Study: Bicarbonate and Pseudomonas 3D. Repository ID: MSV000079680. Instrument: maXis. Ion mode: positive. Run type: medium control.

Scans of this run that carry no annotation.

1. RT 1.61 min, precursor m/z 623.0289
# +++ (> 30 %)
239.9339; 274.9354; 386.8012; 393.9727; 425.7458; 477.9772; 478.8575; 540.0007; 546.4890; 623.0320

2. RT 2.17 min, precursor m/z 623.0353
# +++ (> 30 %)
225.9256; 269.1814; 436.9165; 439.8506; 477.9857; 483.1033; 486.3023; 500.7685; 539.9473; 541.8380

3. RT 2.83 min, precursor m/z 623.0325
# +++ (> 30 %)
173.0770; 284.1644; 284.7243; 301.0584; 331.1136; 361.0255; 442.7614; 494.7022; 540.0093; 582.4280

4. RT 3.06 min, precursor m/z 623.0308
# +++ (> 30 %)
367.0287; 410.9269; 468.9307; 481.8238; 500.8217; 623.0287
# ++ (5–30 %)
396.8499; 482.8322; 513.7645; 537.9535

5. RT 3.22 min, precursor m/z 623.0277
# +++ (> 30 %)
214.1528; 249.1057; 272.1735; 288.1216; 333.9912; 393.4358; 401.2055; 461.3768; 540.0068; 569.4568

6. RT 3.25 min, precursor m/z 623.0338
# +++ (> 30 %)
243.1310; 300.1517; 330.2095; 366.0734; 488.8214; 501.2220; 514.9185; 524.3114; 583.2000; 623.0300

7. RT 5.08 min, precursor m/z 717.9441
# +++ (> 30 %)
412.2836; 430.2943; 448.3074; 466.3122; 467.3228; 504.2620
# ++ (5–30 %)
412.3823; 413.2841; 486.2884; 488.2950

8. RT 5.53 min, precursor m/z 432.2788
# +++ (> 30 %)
432.2802
# ++ (5–30 %)
119.0843; 136.9512; 138.9239; 203.0378; 207.1169; 238.1420; 245.1342; 266.1730; 345.2221

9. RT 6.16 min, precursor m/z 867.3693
# +++ (> 30 %)
453.1690
# ++ (5–30 %)
454.1712; 455.1687
# + (≤ 5 %)
223.1172; 394.3124; 454.2768; 456.1710

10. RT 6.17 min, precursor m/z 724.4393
# +++ (> 30 %)
437.1935; 438.1979
# ++ (5–30 %)
257.1801; 432.2429; 438.2759; 439.1896; 453.1655; 455.9839; 647.3809; 689.0267

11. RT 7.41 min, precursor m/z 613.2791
# +++ (> 30 %)
301.1403; 335.1257; 336.1293
# ++ (5–30 %)
164.9274; 302.1445; 333.2451; 334.2425; 334.2789; 335.2191; 337.1877

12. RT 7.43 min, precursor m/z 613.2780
# +++ (> 30 %)
301.1449; 333.2367; 335.1283; 335.2197
# ++ (5–30 %)
331.0559; 336.1291; 336.2213; 337.1352; 337.1821; 381.1693

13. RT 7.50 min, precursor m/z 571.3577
# +++ (> 30 %)
149.0241; 279.1575; 293.2105; 301.1408; 302.1424
# ++ (5–30 %)
205.0864; 206.0884; 280.1687; 291.2261; 293.1765

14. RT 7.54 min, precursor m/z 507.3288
# +++ (> 30 %)
507.3264
# ++ (5–30 %)
129.0726; 171.0617; 191.0906; 228.2709; 307.2304; 367.3241; 405.2328; 406.1377; 465.2317

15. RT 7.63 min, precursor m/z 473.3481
# +++ (> 30 %)
473.3469
# ++ (5–30 %)
117.0197; 123.8602; 124.0394; 141.0217; 184.0700; 201.0799; 301.1412; 369.1304; 373.2203

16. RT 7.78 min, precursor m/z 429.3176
# +++ (> 30 %)
324.3257; 429.3177
# ++ (5–30 %)
95.0903; 101.0722; 132.1053; 159.0230; 170.0205; 173.0927; 180.1563; 325.3304

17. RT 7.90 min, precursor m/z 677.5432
# +++ (> 30 %)
304.2637; 350.2675
# ++ (5–30 %)
236.9995; 297.2046; 303.1902; 321.2364; 351.2758; 365.2795; 377.2595; 407.3090

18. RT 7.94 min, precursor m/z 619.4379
# +++ (> 30 %)
321.2378; 619.4411
# ++ (5–30 %)
291.2300; 292.1512; 303.2387; 307.2289; 319.2223; 322.2466; 335.2215; 349.2311

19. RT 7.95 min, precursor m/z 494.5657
# +++ (> 30 %)
494.5661
# ++ (5–30 %)
153.0762; 171.0017; 180.1003; 232.0165; 242.2836; 264.1762; 271.3317; 313.2051; 451.2844

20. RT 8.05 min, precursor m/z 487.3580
# +++ (> 30 %)
487.3604
# ++ (5–30 %)
135.1148; 184.0789; 305.1612; 327.2250; 337.1989; 368.9040; 447.2846; 485.1491; 485.3593

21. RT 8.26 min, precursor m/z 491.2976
# +++ (> 30 %)
335.3554; 391.3495; 413.3363; 491.2981
# ++ (5–30 %)
83.0513; 170.0542; 213.0405; 329.1092; 363.0452; 489.3914

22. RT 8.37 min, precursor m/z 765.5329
# +++ (> 30 %)
184.0721; 765.5319
# ++ (5–30 %)
185.0765; 186.0761; 235.1059; 341.3115; 627.5353; 628.5251; 761.5845; 762.5813

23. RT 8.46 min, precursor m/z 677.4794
# +++ (> 30 %)
351.2454; 677.4802
# ++ (5–30 %)
146.0177; 225.0543; 349.2628; 349.2766; 350.2635; 352.2477; 376.8159; 377.2613

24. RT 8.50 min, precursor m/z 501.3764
# +++ (> 30 %)
501.3716
# ++ (5–30 %)
177.0617; 202.0396; 245.1130; 253.1825; 270.3146; 297.1774; 345.2265; 345.2856; 382.3579

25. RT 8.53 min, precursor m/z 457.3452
# +++ (> 30 %)
457.3482
# ++ (5–30 %)
136.9304; 231.1181; 254.1637; 260.0111; 301.2481; 309.7425; 339.2689; 415.3109; 454.4992

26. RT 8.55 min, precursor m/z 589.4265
# +++ (> 30 %)
589.4263
# ++ (5–30 %)
123.1158; 248.1313; 249.1657; 301.1424; 307.2262; 315.2382; 389.2721; 391.1608; 481.2966

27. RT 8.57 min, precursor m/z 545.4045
# +++ (> 30 %)
545.4012
# ++ (5–30 %)
81.0687; 105.0718; 165.1188; 175.0333; 203.0748; 251.2502; 385.2585; 439.3923; 443.3847

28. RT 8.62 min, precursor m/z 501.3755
# +++ (> 30 %)
501.3754
# ++ (5–30 %)
98.9195; 198.9126; 243.1375; 285.2847; 290.0924; 335.1625; 357.9352; 446.3027; 457.2962

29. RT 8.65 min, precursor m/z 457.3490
# +++ (> 30 %)
457.3511
# ++ (5–30 %)
83.0604; 95.0864; 101.0722; 107.0843; 137.1282; 174.1037; 187.0404; 211.9424; 352.3667

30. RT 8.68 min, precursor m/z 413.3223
# +++ (> 30 %)
413.3234
# ++ (5–30 %)
81.0687; 114.0605; 115.0732; 135.1128; 149.1301; 200.1114; 239.1647; 338.2042; 410.4701
